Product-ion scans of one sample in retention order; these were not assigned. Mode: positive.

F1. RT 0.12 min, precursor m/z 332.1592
Mass,norm. int.
149.0599,100
105.0332,29
150.0627,10

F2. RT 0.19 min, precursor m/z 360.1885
Mass,norm. int.
105.0325,100
163.0751,77
106.0362,18
105.0664,6
150.0677,5
98.0650,5
164.0796,5
305.8173,4

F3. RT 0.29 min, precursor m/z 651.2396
Mass,norm. int.
337.1046,100
338.1060,40
622.0317,13
602.0225,9
140.0702,6
488.9072,6
192.1413,5
308.2007,5
443.1540,5
538.0065,5
327.9630,5
624.0458,5

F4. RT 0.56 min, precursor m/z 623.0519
Mass,norm. int.
540.0066,100
477.9888,37
558.0154,34
475.9915,23
393.9708,22
455.9857,20
413.9767,15
415.9709,13
541.0095,12
331.9539,11
351.9589,9
289.9435,6
478.9920,6
287.9464,5
353.9535,5
457.9842,5
291.9381,5
559.0212,4
333.9506,4

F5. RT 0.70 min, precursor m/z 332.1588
Mass,norm. int.
149.0595,100
105.0335,31
150.0647,10

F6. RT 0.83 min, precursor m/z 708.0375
Mass,norm. int.
602.0208,100
705.9814,37
582.0131,19
690.0054,14
540.0039,13
603.0272,10
687.9988,10
669.9986,8
622.0266,8
685.9808,6
562.0161,6
645.0115,6
520.0012,6
690.9899,5
657.9783,5
365.1283,4

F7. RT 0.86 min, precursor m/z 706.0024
Mass,norm. int.
602.0252,100
644.0103,23
582.0179,18
688.0104,17
622.0275,16
690.0031,16
520.0047,16
685.9689,13
603.0267,12
455.9864,10
518.0023,8
645.0303,6
666.0197,6
603.9848,6
562.0404,5
670.0327,5
623.0380,5
693.5230,5
672.8017,5
191.9575,4
487.3233,4
393.9793,4
677.9719,4
669.9941,4
601.0402,4
611.9611,4
540.1722,4
622.7851,4

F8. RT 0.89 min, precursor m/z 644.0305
Mass,norm. int.
226.9497,100
242.9226,35
158.9626,26
288.9248,18
460.9883,12
304.8978,12
446.8886,11
390.8084,10
424.8879,10
498.8916,9
362.9342,9
356.9063,9
602.0125,8
158.9420,8
210.9459,7
430.9096,7
106.9523,7
454.8133,7
235.9077,7
208.9168,6
556.8409,6
247.9348,6
634.2289,6
276.9314,6
306.8925,6
393.8272,6

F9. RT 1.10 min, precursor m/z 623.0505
Mass,norm. int.
540.0064,100
477.9893,37
558.0165,33
475.9924,23
393.9713,23
455.9878,20
413.9763,17
415.9725,15
541.0078,13
331.9530,12
289.9421,8
351.9597,8
269.9360,6
457.9812,6
353.9541,5
287.9469,5
373.9622,4
311.9452,4
290.9258,4
333.9502,4
602.0297,4

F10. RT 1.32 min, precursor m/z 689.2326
Mass,norm. int.
527.1575,100
528.1638,18
272.0645,8
353.0907,7
145.0487,6

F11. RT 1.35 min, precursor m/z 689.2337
Mass,norm. int.
527.1588,100
528.1595,19
529.1650,7
365.1039,5
353.0954,4

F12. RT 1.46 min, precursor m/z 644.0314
Mass,norm. int.
602.0245,100
533.7507,33
167.9752,32
532.7363,31
149.0563,28
315.1177,26
353.9894,26
492.0990,26
457.0047,25
540.9346,25
539.9938,24
521.7599,24
399.0814,22
563.7661,22

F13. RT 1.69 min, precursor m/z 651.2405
Mass,norm. int.
337.1053,100
338.1086,25
622.0281,15
339.1009,9
409.4451,8
413.8373,7
409.9729,7
527.0328,6
440.8658,6
149.0627,6
193.0922,6
461.9086,5
628.9680,5

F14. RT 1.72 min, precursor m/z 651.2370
Mass,norm. int.
337.1033,100
622.0215,22
338.1116,12
291.9341,5
621.9676,5
339.1077,4
317.0139,4

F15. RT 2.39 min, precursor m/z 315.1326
Mass,norm. int.
149.0593,100
105.0334,47
150.0641,14
106.0365,7

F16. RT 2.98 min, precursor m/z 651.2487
Mass,norm. int.
337.1069,100
338.1037,29
622.0460,11
536.7756,7
316.9071,7
105.0308,6
437.9129,5
400.8123,5

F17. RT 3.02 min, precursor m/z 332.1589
Mass,norm. int.
149.0599,100
105.0335,33
150.0637,13
106.0372,4

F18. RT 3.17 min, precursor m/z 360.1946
Mass,norm. int.
105.0340,100
163.0744,73
331.2166,13
313.2001,12
332.2342,11
132.0552,8
164.0869,8
106.0351,7
308.8885,7
249.0789,7
185.9265,7
121.1032,7
217.0547,6
330.9012,6
201.0910,6
188.0616,6
165.0799,6

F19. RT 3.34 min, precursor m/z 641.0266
Mass,norm. int.
602.0159,100
504.7371,35
602.0694,33
200.9888,33
554.9697,29
495.9332,28

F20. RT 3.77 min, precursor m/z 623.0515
Mass,norm. int.
540.0061,100
477.9893,42
558.0170,38
393.9710,25
475.9937,23
455.9877,22
413.9781,17
415.9752,16
541.0100,14
331.9529,13
289.9442,10
351.9615,9
457.9843,6
373.9630,6
287.9497,6
353.9590,5
291.9374,5
352.9423,5
478.9875,5
395.9674,5
333.9513,4

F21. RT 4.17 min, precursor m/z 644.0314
Mass,norm. int.
149.0579,100
602.0333,55
451.0422,45
115.0383,42
356.7846,33
449.8421,32
149.0956,32
351.8027,30
315.8882,27
507.8696,26

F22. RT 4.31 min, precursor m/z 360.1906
Mass,norm. int.
105.0342,100
163.0736,73
331.2168,13
149.0612,13
326.8528,11
330.8658,8
192.0135,7
164.0741,6
344.8792,6
304.8927,6
309.9472,5
204.9381,5
316.3801,5
335.1480,5

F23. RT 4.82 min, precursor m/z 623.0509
Mass,norm. int.
540.0065,100
477.9895,38
558.0166,35
475.9934,26
393.9718,23
455.9893,20
415.9722,15
413.9759,13
541.0106,13
331.9531,12
351.9601,8
289.9417,7
478.9880,6
291.9368,6
353.9577,5
329.9578,5
287.9488,5
457.9885,5
395.9677,5
349.9644,4
269.9388,4
311.9465,4

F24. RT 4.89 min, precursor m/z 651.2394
Mass,norm. int.
337.1056,100
622.0478,26
338.1177,14
563.2169,10
492.8617,8
602.0552,8
413.9659,7
433.1393,7
413.8268,6
478.8290,6
175.0337,6
523.0907,5

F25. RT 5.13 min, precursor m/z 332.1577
Mass,norm. int.
149.0593,100
105.0329,35
150.0639,12

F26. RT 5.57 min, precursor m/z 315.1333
Mass,norm. int.
149.0592,100
105.0319,57
150.0618,10
204.9441,5
149.1086,4

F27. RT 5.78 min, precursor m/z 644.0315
Mass,norm. int.
149.0590,100
106.0410,52
602.0191,47
465.7869,44
533.7202,30
268.9847,30
394.9243,30
559.7532,29

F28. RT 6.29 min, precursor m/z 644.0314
Mass,norm. int.
602.0099,100
149.0632,67
242.9255,48
337.7112,46
543.3712,45
414.8317,36
409.0509,34

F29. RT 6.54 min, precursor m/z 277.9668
Mass,norm. int.
262.9333,100
244.9222,28
208.9132,15
226.9109,12
202.9630,8
261.9760,8
108.0932,7
207.9377,6
218.1078,6
235.1782,6
245.9247,6
235.8762,6
261.9059,5
191.0743,5
202.9902,5
224.9194,5
128.9241,5

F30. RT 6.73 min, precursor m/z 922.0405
Mass,norm. int.
789.9913,100
623.0342,89
643.9089,81
661.6863,78
315.9002,77
337.1046,77
259.0181,68
644.0634,64

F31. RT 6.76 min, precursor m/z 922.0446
Mass,norm. int.
699.7384,100
322.8523,98
644.0026,82
731.7388,82
399.0705,72
600.0317,67
181.0413,66
517.0110,64
805.3900,64
821.0372,64

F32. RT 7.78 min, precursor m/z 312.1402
Mass,norm. int.
180.0883,100
162.0782,24
149.0606,21
181.0934,12
105.0350,9

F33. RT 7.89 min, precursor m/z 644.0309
Mass,norm. int.
149.0593,100
602.0441,84
373.9757,46
464.0688,41
315.1189,41
300.1125,39
546.3141,35
575.8219,35
329.9108,35
527.9052,34
622.0607,33
640.9965,32
605.8273,31
404.0080,31
289.0156,30
291.0171,29
288.0508,28
462.7374,27
381.8442,27

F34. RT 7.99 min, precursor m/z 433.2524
Mass,norm. int.
388.1801,100
387.1912,65
222.1514,45
389.1866,21
149.0573,19
103.1271,18
249.1574,16
183.1035,15
165.0889,14
217.0901,13
194.1175,12
267.1665,11
129.1011,10
327.1491,10
268.1579,9
244.0602,9
137.1122,9
115.0059,8
223.1532,8
390.1899,8
121.0348,8
164.1465,8
164.1099,7
260.0961,7
204.1437,7
219.0119,7
385.1891,7
163.0720,6

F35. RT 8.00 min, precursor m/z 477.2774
Mass,norm. int.
432.2064,100
431.1857,22
433.2167,18
294.1722,14
110.0634,9
435.1985,8
188.1028,8
277.1669,8
167.0834,8
312.1789,7
213.0423,7
377.8483,7
434.2167,7
418.2229,7
180.0944,6
338.2409,6
320.8444,6
166.0535,6
265.0364,6
337.1017,6
341.1519,6
295.1540,6
377.9390,6
191.1102,5
314.1210,5
350.0203,5

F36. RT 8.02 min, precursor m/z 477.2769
Mass,norm. int.
432.2040,100
294.1699,43
433.2055,15
191.1038,12
266.1773,11
386.1996,10
115.0393,8
434.2052,8
430.1799,7
295.1782,7
276.1607,7
164.1265,6
285.0223,6
424.2090,6
112.0422,5
180.1085,5
197.0604,5
311.2292,5
209.1136,5
140.0729,5
159.0179,5
219.1073,5
134.0663,5
171.0768,5
195.1069,5
269.1107,5
336.9515,5
334.8464,5

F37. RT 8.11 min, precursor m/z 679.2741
Mass,norm. int.
365.1379,100
337.1088,54
367.1368,12
622.0225,12
366.1419,9
592.6653,9
345.0545,9
471.0102,8
351.6720,8
440.1493,8
338.1045,7
303.0775,7
516.1833,7
476.9359,7
455.1713,7
431.4586,6
486.8132,6
429.8881,6
509.0625,6
633.1230,6
460.9794,6
434.8657,6
580.6555,6
138.0550,6
388.1106,6
365.2206,6
203.0356,6
392.9563,5

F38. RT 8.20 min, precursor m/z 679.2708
Mass,norm. int.
365.1372,100
337.1022,36
366.1389,19
338.1033,13
622.0320,9
393.0542,6
365.0921,6
354.1752,6
105.0530,6
395.1349,5
203.0535,5
316.0540,5
309.1343,5
408.1035,5
189.7787,5
319.1237,5
276.1782,4
462.5678,4
199.0749,4
509.8608,4
589.0657,4
235.0369,4
280.0712,4
374.0613,4
506.5928,4
461.2797,4

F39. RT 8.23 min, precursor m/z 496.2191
Mass,norm. int.
185.0800,100
153.0544,21
170.0577,11
154.0596,8
186.0828,7
263.0955,6
281.1004,6
137.0605,6
209.0840,4

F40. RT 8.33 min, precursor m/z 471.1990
Mass,norm. int.
234.0860,100
441.1773,36
259.0771,31
201.0422,29
185.0422,22
440.1629,19
181.0488,19
469.1767,18
203.0504,17
111.0402,13
235.0927,13
171.0629,12
244.0896,10
185.0829,10
277.1071,10
439.1596,10
202.0355,9
252.1006,9
239.0723,9
155.0830,8
162.0602,8
247.0044,8
441.1107,8
346.1553,8
265.0096,8
236.0916,8
411.1046,7
195.1053,7

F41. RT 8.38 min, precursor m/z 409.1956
Mass,norm. int.
137.0625,100
188.0868,82
337.8315,70
184.0786,69
301.0992,61
117.9905,60
174.8742,59
145.1038,57
192.9790,54
217.9939,52
170.0901,50
258.0355,50
256.9921,50
252.0442,49
153.1625,48
97.9908,48
216.0254,48
271.9219,48
293.0669,47
254.0133,44
238.1275,44
302.9870,42
351.8764,41
364.8828,41
155.1088,40
221.1129,40
178.9973,40
292.0277,40

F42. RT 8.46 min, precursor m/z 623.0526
Mass,norm. int.
540.0068,100
477.9886,38
558.0176,33
393.9694,24
475.9937,22
455.9860,20
413.9775,19
415.9708,15
541.0099,13
331.9545,10
351.9613,9
457.9836,8
373.9631,6
289.9440,6
287.9451,6
333.9503,5
291.9380,5
559.0227,5
353.9559,5
352.9442,5
269.9366,4
311.9469,4
395.9674,4
309.9524,4

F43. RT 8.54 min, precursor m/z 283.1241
Mass,norm. int.
265.1402,100
281.1357,35
227.8867,24
229.8831,20
165.0892,16
252.9339,16
99.0436,14
146.0628,14
184.9123,13
121.0512,13
281.1093,13
133.1041,13
247.9377,13
149.0989,12
251.0744,12
229.0419,12
167.0644,12
147.0760,11
237.8817,11
124.0830,11
256.9916,11
258.9758,11
159.0775,10
233.0266,10
234.0403,10
249.0426,10
186.0611,10
214.9374,10

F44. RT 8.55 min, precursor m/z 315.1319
Mass,norm. int.
149.0596,100
105.0341,54
313.1629,16
150.0610,14
221.0944,5
212.9877,5
209.1228,4

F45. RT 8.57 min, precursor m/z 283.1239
Mass,norm. int.
265.1390,100
283.1197,46
281.1376,36
107.0866,33
263.9004,20
204.9547,18
175.0715,16
205.0660,15
191.1735,15
240.0002,15
221.0179,13
145.0686,13
227.8806,13
150.0922,12
183.1218,12
220.9778,12
165.0765,12
105.0675,12
153.0127,11
189.0828,11
185.9648,11
219.0925,10
195.0751,10
214.9777,10
137.0946,10
153.0642,10
194.0866,10

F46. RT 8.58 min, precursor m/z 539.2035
Mass,norm. int.
337.1032,100
175.0385,87
219.1012,62
283.1177,45
283.1433,42
287.1253,40
189.0887,35
176.0385,31
222.1109,29
220.1001,26
323.1634,24
311.1340,24
277.1047,23
329.1015,22
227.1000,22
265.1490,20
343.1232,18
371.1051,18
173.0435,18
296.1059,18
366.1468,18
319.0089,17
157.0665,17
308.0499,17
415.0297,17
151.0818,17
331.1442,16
349.0179,16

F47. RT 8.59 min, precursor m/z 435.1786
Mass,norm. int.
181.0483,100
167.0703,29
233.0824,26
275.0566,15
187.0746,9
189.0513,9
182.0558,6
201.0598,6
107.0481,6
417.1463,5
145.0642,5
161.0591,5
387.1440,5
264.0857,4
217.0812,4
191.1102,4
142.0245,4
355.1174,4
207.0638,4
222.0790,4

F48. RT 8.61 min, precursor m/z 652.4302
Mass,norm. int.
337.1049,100
338.1081,16
181.0505,11
339.1098,8
133.0901,5

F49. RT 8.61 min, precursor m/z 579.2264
Mass,norm. int.
167.0691,100
173.0575,65
387.1407,47
233.0796,42
267.1245,37
576.2105,28
337.1045,24
181.0492,22
235.0947,21
417.1515,18
369.1356,17
219.1039,13
302.1266,13
305.1323,12
104.0591,12
400.1529,12
271.1023,11
174.0632,11
249.1089,10
251.1339,10
323.1525,10
265.0981,10
231.1404,10
353.1482,10
401.1624,9
151.0403,9
307.0896,9
577.2333,9

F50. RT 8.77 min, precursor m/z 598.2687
Mass,norm. int.
205.0860,100
167.0669,39
173.0564,37
283.1496,34
265.1081,32
217.0821,30
369.2248,30
337.0989,29
401.1640,23
181.0468,21
330.1075,20
235.0972,20
371.1431,19
168.0756,17
338.1037,17
190.0600,17
236.0960,16
253.1062,16
247.0958,15
383.1481,15
174.0618,14
369.1019,13
352.1275,11
140.0891,11
192.0755,10
148.0846,10
405.1283,10
596.3473,10

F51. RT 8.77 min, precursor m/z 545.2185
Mass,norm. int.
181.0465,100
177.0936,84
133.0857,80
337.0950,75
301.1011,63
311.1183,56
123.0430,42
151.0358,42
179.0655,40
134.0340,39
350.1754,39
543.2049,38
203.0672,38
542.3158,38
543.3132,38
140.0716,37
285.1310,37
169.0465,37
335.1087,36
341.1559,36
234.1156,34
251.1234,34
167.0662,34
281.0839,34
514.2988,34
219.1004,33
285.0991,33
280.0585,33

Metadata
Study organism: Colostethus panamansis
Instrument: maXis
Medium: R2A broth
Setting: ventral skin
Extract: ethyl acetate
Project: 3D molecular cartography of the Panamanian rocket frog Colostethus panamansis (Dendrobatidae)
